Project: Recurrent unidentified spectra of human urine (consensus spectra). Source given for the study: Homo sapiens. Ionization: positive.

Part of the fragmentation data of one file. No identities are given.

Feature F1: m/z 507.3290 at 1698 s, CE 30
|| m/e || norm. int. ||
|| 80.9451 || 1 ||
|| 82.9421 || 1 ||
|| 90.9740 || 1 ||
|| 397.7946 || 1 ||
|| 415.8051 || 1 ||
|| 507.3288 || 100 ||

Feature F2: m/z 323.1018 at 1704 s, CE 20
|| m/e || norm. int. ||
|| 233.0698 || 7 ||
|| 251.8891 || 7 ||
|| 258.8410 || 7 ||
|| 276.8513 || 8 ||
|| 277.0960 || 100 ||
|| 294.8946 || 8 ||

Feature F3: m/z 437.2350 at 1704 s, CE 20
|| m/e || norm. int. ||
|| 58.9633 || 1 ||
|| 63.9409 || 1 ||
|| 178.2260 || 2 ||
|| 202.1513 || 1 ||
|| 206.9694 || 1 ||
|| 230.7412 || 1 ||
|| 269.2135 || 1 ||
|| 292.0603 || 3 ||
|| 318.7913 || 3 ||
|| 355.7627 || 1 ||
|| 367.8036 || 1 ||
|| 372.7722 || 1 ||
|| 373.7710 || 4 ||
|| 391.7816 || 2 ||
|| 396.7639 || 1 ||
|| 403.8346 || 1 ||
|| 427.9854 || 2 ||
|| 437.2359 || 100 ||

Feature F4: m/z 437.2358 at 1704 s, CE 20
|| m/e || norm. int. ||
|| 97.8801 || 1 ||
|| 155.1310 || 1 ||
|| 171.8411 || 1 ||
|| 178.2258 || 3 ||
|| 277.9475 || 1 ||
|| 292.0603 || 3 ||
|| 334.6642 || 1 ||
|| 341.0688 || 1 ||
|| 346.6832 || 1 ||
|| 349.7436 || 1 ||
|| 354.7619 || 1 ||
|| 364.2284 || 1 ||
|| 371.8740 || 1 ||
|| 373.7700 || 3 ||
|| 385.7797 || 1 ||
|| 396.7869 || 2 ||
|| 414.1720 || 1 ||
|| 437.2359 || 100 ||

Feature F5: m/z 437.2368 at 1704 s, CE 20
|| m/e || norm. int. ||
|| 55.0247 || 1 ||
|| 201.8079 || 1 ||
|| 202.1081 || 1 ||
|| 211.8809 || 1 ||
|| 252.8762 || 1 ||
|| 264.8723 || 1 ||
|| 292.0615 || 4 ||
|| 304.1954 || 1 ||
|| 319.9773 || 1 ||
|| 320.8305 || 1 ||
|| 332.6879 || 1 ||
|| 336.8030 || 2 ||
|| 337.3419 || 1 ||
|| 373.7695 || 2 ||
|| 391.7850 || 2 ||
|| 410.7025 || 1 ||
|| 413.0828 || 1 ||
|| 437.2368 || 100 ||

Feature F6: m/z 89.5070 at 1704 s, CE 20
|| m/e || norm. int. ||
|| 72.9374 || 20 ||
|| 77.9990 || 4 ||
|| 87.0043 || 100 ||

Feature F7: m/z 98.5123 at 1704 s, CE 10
|| m/e || norm. int. ||
|| 56.9425 || 14 ||
|| 56.9650 || 45 ||
|| 57.9350 || 5 ||
|| 61.0399 || 6 ||
|| 72.9374 || 100 ||
|| 90.9480 || 28 ||

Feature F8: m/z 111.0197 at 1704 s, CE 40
|| m/e || norm. int. ||
|| 56.9652 || 21 ||
|| 57.9352 || 7 ||
|| 61.0400 || 6 ||
|| 68.0077 || 10 ||
|| 77.0128 || 20 ||
|| 88.0041 || 100 ||
|| 97.0092 || 41 ||

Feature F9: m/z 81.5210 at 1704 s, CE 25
|| m/e || norm. int. ||
|| 56.9650 || 100 ||
|| 70.0129 || 14 ||
|| 79.0182 || 30 ||

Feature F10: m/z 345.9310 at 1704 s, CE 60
|| m/e || norm. int. ||
|| 156.0108 || 100 ||
|| 172.0057 || 79 ||
|| 174.0215 || 15 ||
|| 180.8884 || 7 ||
|| 190.0163 || 7 ||
|| 197.0375 || 6 ||
|| 200.0006 || 4 ||
|| 208.8831 || 27 ||
|| 226.8936 || 15 ||
|| 232.8834 || 5 ||
|| 250.8941 || 9 ||

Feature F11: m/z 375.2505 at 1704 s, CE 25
|| m/e || norm. int. ||
|| 80.9460 || 1 ||
|| 90.9750 || 1 ||
|| 232.9272 || 1 ||
|| 249.1088 || 1 ||
|| 250.9378 || 1 ||
|| 264.8718 || 1 ||
|| 282.8824 || 1 ||
|| 287.8844 || 1 ||
|| 333.8516 || 2 ||
|| 375.2503 || 100 ||

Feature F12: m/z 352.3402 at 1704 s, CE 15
|| m/e || norm. int. ||
|| 75.0263 || 5 ||
|| 93.0370 || 10 ||
|| 311.3141 || 5 ||
|| 329.3241 || 100 ||
|| 352.3401 || 90 ||
